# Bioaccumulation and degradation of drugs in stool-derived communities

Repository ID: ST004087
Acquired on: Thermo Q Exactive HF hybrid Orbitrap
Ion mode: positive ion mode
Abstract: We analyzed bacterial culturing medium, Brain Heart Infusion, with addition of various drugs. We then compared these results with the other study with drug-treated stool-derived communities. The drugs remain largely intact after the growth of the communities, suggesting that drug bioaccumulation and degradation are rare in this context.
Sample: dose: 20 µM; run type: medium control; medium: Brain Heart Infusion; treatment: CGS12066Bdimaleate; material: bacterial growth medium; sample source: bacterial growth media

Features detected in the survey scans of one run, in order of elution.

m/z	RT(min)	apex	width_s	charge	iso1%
106.0503	0.82	3.9e5	3	-	-
325.1269	0.82	3.5e5	9	-	-
353.9102	0.82	3.5e5	4	-	-
439.9848	0.82	3.4e5	4	-	-
98.5124	0.82	3.7e6	14	-	-
130.0864	0.82	1.5e6	5	-	-
113.0348	0.82	1.2e6	3	-	-
89.5072	0.82	9.6e5	9	-	-
328.1768	0.82	5.6e5	10	-	-
267.1324	0.82	5.4e5	4	-	-
387.0892	0.82	4.9e5	2	-	-
307.9793	0.82	3.6e5	5	-	-
335.0350	0.83	3.1e6	2	1	19
335.2661	0.83	1.8e6	2	-	-
245.1498	0.83	1.4e6	6	-	-
466.1408	0.83	9.8e5	5	1	26
153.1024	0.83	4.3e5	15	-	-
299.0325	0.84	1.8e6	5	-	-
340.0587	0.84	9.8e5	4	-	-
335.1038	0.84	9.4e5	3	-	-
480.1547	0.84	9.4e5	3	-	-
252.0843	0.84	5.3e5	4	-	-
366.2005	0.84	3.5e5	6	-	-
192.0690	0.84	1.3e6	4	-	-
398.0221	0.84	1.3e6	5	-	-
192.0768	0.84	5.8e5	5	-	-
187.1078	0.84	5.8e5	5	-	-
158.1006	0.84	5.2e5	6	-	-
143.0817	0.84	4.5e5	9	-	-
239.1026	0.84	3.7e5	6	-	-
282.0538	0.84	3.5e5	4	-	-
197.1109	0.85	2.5e6	6	-	-
344.2179	0.85	2.2e6	8	-	-
115.0869	0.85	1.6e6	5	-	-
326.0434	0.85	1.0e6	5	-	-
181.9884	0.85	8.1e5	13	-	-
139.9634	0.85	5.3e5	16	-	-
285.0170	0.86	1.5e6	5	-	-
477.2436	0.86	1.4e6	3	1	22
509.1811	0.86	1.0e6	4	-	-
266.0903	0.86	1.0e6	4	-	-
252.1496	0.86	1.4e6	7	-	-
280.0379	0.86	6.6e5	4	-	-
255.1706	0.86	4.7e5	7	-	-
136.0619	0.87	4.2e6	7	1	5
118.0654	0.87	1.9e6	12	-	-
116.1436	0.87	1.5e6	16	-	-
268.1658	0.87	1.4e6	4	-	-
254.1501	0.87	7.4e5	4	-	-
74.5247	0.87	6.7e5	6	-	-
279.1335	0.87	6.0e5	8	-	-
139.0867	0.87	4.6e5	12	-	-
288.1916	0.87	4.2e5	7	-	-
337.1395	0.87	3.6e5	3	-	-
99.0556	0.88	3.2e6	4	-	-
323.0803	0.88	2.0e6	6	1	14
172.0969	0.88	1.4e6	7	-	-
245.0957	0.88	1.3e6	3	-	-
328.0594	0.88	1.2e6	7	-	-
177.1387	0.88	9.9e5	8	-	-
455.2614	0.88	9.4e5	4	1	30
74.5233	0.88	9.4e5	6	-	-
152.0707	0.88	9.3e5	8	-	-
209.1287	0.88	8.7e5	4	-	-
284.1008	0.88	7.9e5	6	-	-
141.1023	0.88	7.9e5	5	-	-
113.1076	0.88	6.1e5	10	-	-
369.0861	0.88	5.0e5	7	-	-
481.1387	0.88	4.8e5	6	-	-
141.0660	0.88	4.1e5	10	-	-
152.1302	0.88	3.5e5	5	-	-
285.1446	0.88	3.4e5	15	-	-
170.0813	0.88	1.7e6	6	-	-
257.1650	0.88	1.7e6	7	1	21
524.1807	0.88	1.1e6	5	1	20
233.1034	0.88	7.4e5	5	-	-
127.0504	0.88	6.0e5	6	-	-
305.1133	0.88	4.5e5	8	-	-
237.1347	0.88	3.4e5	2	-	-
110.0203	0.89	4.2e6	24	-	-
470.2615	0.89	1.8e6	4	1	17
539.2394	0.89	7.0e5	3	-	-
216.0856	0.90	1.2e6	29	-	-
274.1186	0.90	7.2e5	5	-	-
491.2593	0.90	7.2e5	5	1	32
469.2778	0.90	5.2e5	4	-	-
375.0679	0.90	3.8e5	4	-	-
323.1270	0.90	3.5e5	9	-	-
171.0765	0.90	3.4e5	5	-	-
243.1490	0.90	4.5e6	3	-	-
261.1270	0.90	3.7e6	10	1	12
114.0552	0.90	3.6e6	5	-	-
183.0952	0.90	3.2e6	5	-	-
338.0799	0.90	2.9e6	5	1	16
131.0817	0.90	2.1e6	5	-	-
238.1339	0.90	1.5e6	8	-	-
154.1591	0.90	5.8e5	10	-	-
223.1806	0.90	5.2e5	9	-	-
249.1446	0.90	4.5e5	7	-	-
379.1065	0.91	7.9e5	5	-	-
